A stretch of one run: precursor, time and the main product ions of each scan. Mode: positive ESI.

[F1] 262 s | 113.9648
INTENSE | 113.9646, 91.0028, 92.0008
MODERATE | 100.0069, 90.9480, 100.9461
FAINT | 81.9952, 103.0117, 97.0656, 112.0264, 101.0077, 89.9475, 108.9576, 104.9499

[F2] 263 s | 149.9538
INTENSE | 105.9638
MODERATE | 107.9629, 128.0224, 104.0109
FAINT | 98.9760, 111.0377, 129.0435, 125.9664, 132.0050, 104.9693, 118.0336, 115.9624, 114.9798, 138.1453, 144.9587, 139.0172, 82.9484, 136.8897, 130.0864, 130.9573, 97.9892, 126.9542, 105.0701, 116.9881, 77.0080, 98.9436, 142.9585, 108.9289, 125.0022, 140.0417

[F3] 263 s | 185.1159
INTENSE | 185.1163
MODERATE | 163.1155, 113.9649, 159.9705, 163.9403, 181.9505, 161.9330, 145.1084
FAINT | 169.0851, 181.1248, 143.9178, 142.9604, 163.9632, 128.9464, 167.0098, 178.9857, 137.0639, 127.0962, 98.9829, 166.0536, 128.0491, 75.0220, 107.0885, 112.0302, 122.0721, 139.0782, 97.0635, 109.9146, 170.9737, 132.0343, 143.0472, 160.9721, 107.0525, 140.1135, 142.9411, 154.9343

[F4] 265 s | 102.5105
INTENSE | 88.0243, 97.0299, 79.0189
FAINT | 91.9989, 98.0305, 89.0221, 100.0093, 91.0021, 81.9974, 97.0084, 100.0298

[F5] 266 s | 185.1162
INTENSE | 185.1141, 163.1142, 97.9679, 144.9901
MODERATE | 141.9586, 181.1256, 167.1077, 140.9230, 145.1063, 143.9152, 128.9516, 164.9834, 163.9365, 99.0654, 99.9711, 98.9661, 156.0624, 146.1256, 130.0984, 162.0011, 99.0199, 129.0566, 138.1312, 75.0272, 109.0665, 170.9718, 177.9357, 117.9341, 82.0717, 127.0934, 161.0129, 117.9786, 119.9759, 140.9849, 166.1309, 178.9834

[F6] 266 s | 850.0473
INTENSE | 808.0094
MODERATE | 808.9930, 471.9552, 227.9259, 164.9606, 621.8337, 574.8008, 645.7431
FAINT | 380.7857, 143.1201, 627.9738, 182.0024, 615.4260, 622.0267, 675.9247, 547.0399, 357.3354, 649.3531, 786.0460, 185.9515, 591.3220, 304.9292, 439.8326, 182.9510, 267.8535, 299.9270, 449.9471, 675.9760, 190.8890, 256.1606, 412.9214, 655.9752, 236.9656, 248.9179, 703.7454, 214.9613

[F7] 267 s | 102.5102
INTENSE | 88.0244, 79.0195
MODERATE | 97.0290
FAINT | 91.0038, 88.0007, 93.0224, 84.0306, 100.0070, 77.0178, 92.0009, 97.8605

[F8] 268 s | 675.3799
INTENSE | 675.3721, 133.0875, 87.0469
MODERATE | 221.1368, 89.0625, 647.4356, 375.2022, 305.1591, 306.1625, 331.1693, 239.1477, 544.7676, 199.0970, 206.1026, 155.0725, 269.1449, 631.3343, 549.1373, 613.6896, 394.2924, 527.0442, 559.4308, 175.0960, 339.2173, 125.0595, 173.0707, 177.1158, 550.4894, 205.0116, 412.3741, 157.0840, 276.9196, 509.3517, 526.8090, 573.3397, 671.8344

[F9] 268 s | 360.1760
INTENSE | 360.1773
MODERATE | 89.0619, 358.1699
FAINT | 238.1502, 117.0941, 83.0507, 111.0412, 130.1581, 131.0016, 251.9475, 191.0297, 243.1155, 221.1487, 290.9384, 301.9160, 81.0685, 97.0639, 187.0908, 238.0103, 275.0670, 155.0705, 166.0474, 90.9079, 246.0022, 251.0410, 259.0082, 275.7753, 116.9654, 304.8900, 247.0880, 183.1082, 189.0404, 338.1956, 349.1888, 351.0847, 312.8014

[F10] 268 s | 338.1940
INTENSE | 89.0609, 166.0937, 122.0643, 243.1224
MODERATE | 87.0461, 133.0895, 313.2367, 184.9923, 235.1154, 248.8629, 96.9981, 160.9902, 219.1277, 131.0572, 225.0170, 159.9678, 225.1001, 188.9885, 229.0163, 283.0196, 114.0631, 176.0814, 186.8175, 228.9700, 269.0399, 138.0543, 163.0991, 174.9804, 221.8911, 256.0681, 277.1425, 206.8694, 238.9711, 99.0518, 263.0897, 300.9579

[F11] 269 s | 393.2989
INTENSE | 393.3027
MODERATE | 329.1772
FAINT | 332.9148, 84.9600, 186.9861, 283.1001, 293.1418, 277.0928, 109.1029, 223.0828, 383.4073, 360.0170, 372.9667, 140.9181, 390.9646, 140.0716, 185.9249, 213.0436, 368.1785, 177.0907, 179.1096, 239.9806, 251.0057, 286.0940, 347.1758, 106.9082, 248.9993, 358.0098, 147.0123, 239.0118, 245.0781, 312.9403, 322.8755, 322.9355, 355.0606, 328.2022

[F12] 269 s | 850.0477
INTENSE | 808.0023
MODERATE | 359.9454, 655.9667, 808.9987, 437.3904
FAINT | 299.9214, 277.9845, 675.9790, 677.7361, 396.9099, 575.9277, 810.0063, 295.3394, 850.0492, 182.9517, 710.5211, 224.9364, 352.0196, 259.9475, 320.9296, 152.0161, 612.6807, 588.7948, 116.0445, 248.9108, 443.7633, 542.9901, 559.2930, 669.8145, 769.5157, 848.4412, 347.9807, 382.8640, 449.0968, 688.8123, 250.9103

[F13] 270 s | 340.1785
INTENSE | 340.1769
MODERATE | 247.0513, 81.0338, 174.9740, 225.0394, 222.9409, 305.0802, 195.0200, 243.1432, 261.0795, 133.0141, 169.0186, 292.8740, 321.0393, 302.9694, 232.9103, 278.1105, 335.9188, 338.6547, 150.9252, 242.1105, 201.0337, 318.0553, 265.0123, 201.0972, 333.0272, 334.1739, 113.0493, 229.0781, 297.1400, 238.0458, 254.9833
FAINT | 144.0786, 254.0564, 89.0605, 264.0761

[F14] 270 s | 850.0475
INTENSE | 807.9976
MODERATE | 809.0001
FAINT | 751.2571, 423.8168, 637.9725, 452.0533, 618.1707, 164.9648, 558.7876, 807.9106, 175.9892, 269.9572, 847.4525, 153.9866, 642.1486, 360.9943, 190.9452, 155.9816, 676.9780, 227.1281, 274.0153, 311.9985, 351.1631, 628.9767, 492.9919, 551.0175, 660.8554, 733.6602, 266.9338, 411.5053, 563.9795, 591.3914, 698.2536, 249.8997, 616.3895, 471.9573

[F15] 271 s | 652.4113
INTENSE | 652.4162, 635.3821
MODERATE | 177.1151, 133.0869, 636.3845, 89.0606, 529.3297, 270.9279, 366.3631
FAINT | 519.3860, 638.3902, 546.2181, 394.9037, 391.0724, 603.7853, 637.4085, 648.3597, 397.1991, 455.9028, 463.9734, 445.1678, 498.6696, 630.7385, 90.0656, 387.8803, 627.2523, 222.1369, 293.9454, 455.1695, 292.9093, 399.9157, 498.9962, 514.4283, 621.0344, 309.1818, 352.9937

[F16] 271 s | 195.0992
INTENSE | 109.9609, 195.1000, 171.9604, 108.9630, 153.9484
MODERATE | 138.0674, 170.9632, 152.9547, 166.9881, 135.0459, 123.0828, 95.0865, 133.0819, 170.9864, 172.9580
FAINT | 107.9627, 110.0734, 149.0110, 85.0322, 173.9653, 177.0296, 188.9199, 104.9464, 135.0128, 189.9603, 131.9750, 139.0046, 177.1265, 135.0800, 150.9613, 123.0401, 143.0481

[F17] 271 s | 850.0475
INTENSE | 808.0032
MODERATE | 210.9221, 808.9836, 850.0388, 319.9312
FAINT | 846.4442, 271.9389, 202.9555, 245.9375, 422.7489, 713.1294, 193.8818, 411.9877, 444.8344, 466.9079, 236.9609, 386.0283, 675.9701, 239.0461, 318.9046, 606.7867, 790.9902, 677.9681, 711.2816, 283.0990, 260.9671, 744.9242, 544.9575, 273.7978, 299.9329, 492.9755, 541.7850, 684.9985, 286.9955, 552.0462, 233.9787

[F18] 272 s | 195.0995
INTENSE | 109.9594, 171.9605, 153.9502
MODERATE | 135.0450, 176.1137, 138.0645, 154.9687, 152.9485, 170.9421, 131.9532, 152.0603, 155.9556, 172.9812
FAINT | 99.9928, 148.0534, 157.0074, 191.0037, 167.0207, 98.9895, 160.0585, 163.0774, 83.9295, 134.9968, 158.0628, 173.9613, 110.9155, 149.0149, 139.0663, 152.9316, 107.0540, 110.1249, 164.0496, 105.9630, 159.0317, 172.9478, 90.9494

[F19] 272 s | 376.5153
INTENSE | 131.0027, 347.1650
MODERATE | 315.9358, 333.1422, 183.0777, 350.9743, 316.1783, 297.1021, 301.0311, 285.1684, 340.1759, 129.0605, 143.0948, 182.0960, 235.0566, 259.1111, 311.0735, 317.2416, 177.1175, 233.0668, 318.1530, 227.0983, 262.1978, 326.9137, 374.2535, 374.6946, 185.2327, 357.6756, 358.1549, 131.0737, 133.0858, 363.9492, 244.9530, 349.1826, 228.9811, 317.2073

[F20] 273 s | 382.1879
INTENSE | 382.1894
FAINT | 331.1668, 371.2014, 208.1031, 253.1316, 173.0777, 210.8900, 371.7017, 230.1192, 300.0101, 380.1814, 209.0805, 133.0881, 76.0521, 234.7555, 273.1439, 167.0244, 83.0212, 127.0425, 144.0764, 177.1135, 193.8644, 332.4022, 180.9147, 184.9786, 205.9757, 207.0482, 228.9867, 349.1799, 87.0454, 193.0213, 343.3771, 347.9050, 89.0608, 252.1317, 277.8832

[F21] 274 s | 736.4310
INTENSE | 736.4299
MODERATE | 719.4131, 644.0092, 89.0628, 327.2143, 295.2780, 87.0444, 235.9454, 155.0709, 522.8356, 576.7584, 187.0158, 493.4295, 549.9393, 134.0951, 376.9780, 190.8864, 405.3379, 712.3597, 254.9317, 641.1946, 695.9661, 426.9380, 251.8923, 587.3322, 297.1290, 379.4575, 393.2070, 412.2189, 467.9412, 517.7968, 525.7772, 177.1124, 405.1051, 189.0841, 243.1159

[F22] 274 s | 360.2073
INTENSE | 89.0604, 144.0756, 277.0935, 188.1035
MODERATE | 182.9500, 251.0796, 191.0250, 133.0879, 315.1625, 307.1760, 177.1121, 351.7178, 250.0776, 284.1444, 139.0541, 166.0896, 316.8998, 149.0144, 218.1007, 338.6777, 271.0174, 155.1077, 293.9292, 115.9550, 231.0998, 299.0532, 267.0475, 350.1046, 197.1089, 298.1684, 351.2021, 254.1430, 184.9458, 341.8762

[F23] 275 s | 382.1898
INTENSE | 382.1909
MODERATE | 131.0010, 210.1180, 305.8571, 208.8776, 341.0027, 227.0931, 331.2143, 302.0692, 371.9903, 283.1761, 312.9537, 348.9967, 192.9510, 231.9914, 291.1325, 359.1919, 226.9489, 160.9641, 182.9503, 207.9743, 278.8230, 291.0927
FAINT | 214.9991, 253.7743, 146.9746, 184.9900, 214.9623, 316.0230, 323.9755, 324.0502, 325.0868, 327.0710, 192.9099, 258.9839, 169.8911

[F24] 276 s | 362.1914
INTENSE | 362.1930
FAINT | 360.6868, 133.0110, 89.0629, 360.1825, 177.1119, 182.9554, 166.1003, 242.0462, 131.0013, 232.1263, 357.1875, 170.0521, 225.0557, 234.8996, 235.0502, 235.9050, 338.0006, 188.9646, 231.9917, 169.0118, 246.8915, 130.9348, 178.1244, 193.0582, 199.1216, 216.0289, 294.8694, 331.0655, 174.8844, 227.1329, 281.9874, 321.2442, 332.1112, 276.9692, 325.0048

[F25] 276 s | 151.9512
INTENSE | 107.9612
MODERATE | 93.0766, 151.9516, 146.9903, 84.0151, 108.9629, 89.0620, 95.0540, 119.0478, 149.0631, 88.9501, 83.0501, 90.0638, 130.9355
FAINT | 123.1013, 126.9699, 97.0678

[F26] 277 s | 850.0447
INTENSE | 807.9959
MODERATE | 809.0099, 319.9430, 850.0485, 451.8313
FAINT | 374.7870, 522.9297, 676.9694, 248.9221, 295.0629, 749.0513, 595.9539, 160.9965, 332.8987, 675.9676, 759.6853, 431.9600, 642.7750, 452.9259, 717.8688, 228.9098, 226.1186, 320.9104, 514.8877, 547.7076, 561.4327, 591.9525, 676.0122, 726.1772, 232.9217, 248.7862, 624.9774, 317.9344, 471.9432, 651.0408, 304.9289

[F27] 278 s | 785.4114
INTENSE | 785.4119
FAINT | 781.4623, 141.1312, 741.9283, 644.0187, 766.4241, 129.0571, 562.2932, 753.9587, 372.8380, 134.0880, 155.0712, 483.4846, 655.0062, 177.1136, 460.5023, 320.9580, 417.7671, 420.8229, 512.7424, 591.3561, 471.4451, 781.8723, 244.1360, 375.9042, 442.9351, 356.9401, 185.0152, 392.1995, 783.4727, 90.0634, 352.7796, 587.4774, 739.6531, 725.9274, 86.0313

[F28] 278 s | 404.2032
INTENSE | 404.2022
MODERATE | 133.0870, 401.6888
FAINT | 89.0605, 393.2031, 164.9857, 191.0287, 342.9756, 347.1792, 177.1138, 271.1287, 78.0397, 322.9151, 199.1066, 254.9459, 293.9241, 402.1908, 358.1692, 160.9394, 205.0437, 371.1849, 87.0460, 223.0875, 360.9908, 283.0103, 332.9789, 99.0486, 166.0890, 175.1053, 205.8742, 284.8807, 340.8603, 356.1924, 361.9847, 182.9966, 142.9993

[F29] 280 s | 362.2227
INTENSE | 89.0616, 133.0862, 102.0688
MODERATE | 199.1256, 155.0992, 177.1131, 80.0542, 221.1390, 90.0631
FAINT | 111.0797, 261.1552, 291.9806, 146.0903, 124.0820, 184.9473, 254.0594, 291.0628, 117.0559, 335.9656, 294.8877, 300.8873, 217.0730, 345.1516, 110.0729, 191.0420, 246.9934, 97.9677, 189.0488, 297.1386, 289.8944, 328.0527, 176.9094, 299.1268, 96.0464, 149.0107, 151.0988

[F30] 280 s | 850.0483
INTENSE | 808.0020
MODERATE | 675.9800, 850.0491
FAINT | 335.1215, 523.9611, 503.0531, 175.9932, 655.9714, 709.7495, 491.9573, 324.9341, 232.9242, 355.0954, 808.9865, 742.6606, 458.3491, 488.7607, 195.0602, 195.0858, 227.9353, 252.9753, 563.9688, 714.6991, 214.9830, 686.7789, 695.9712, 750.4337, 299.9207, 347.2954, 441.0068, 452.9090, 483.4467, 336.9990, 362.8267, 544.9604, 583.9758

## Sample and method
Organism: Mus musculus
Mass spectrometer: maXis 4G
Preparation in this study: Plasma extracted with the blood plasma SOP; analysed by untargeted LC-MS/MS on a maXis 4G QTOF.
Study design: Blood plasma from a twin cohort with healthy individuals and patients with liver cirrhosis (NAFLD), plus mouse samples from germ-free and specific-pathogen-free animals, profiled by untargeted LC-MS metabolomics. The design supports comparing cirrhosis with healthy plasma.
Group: germ-free mouse
Data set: Nobel twin study blood plasma
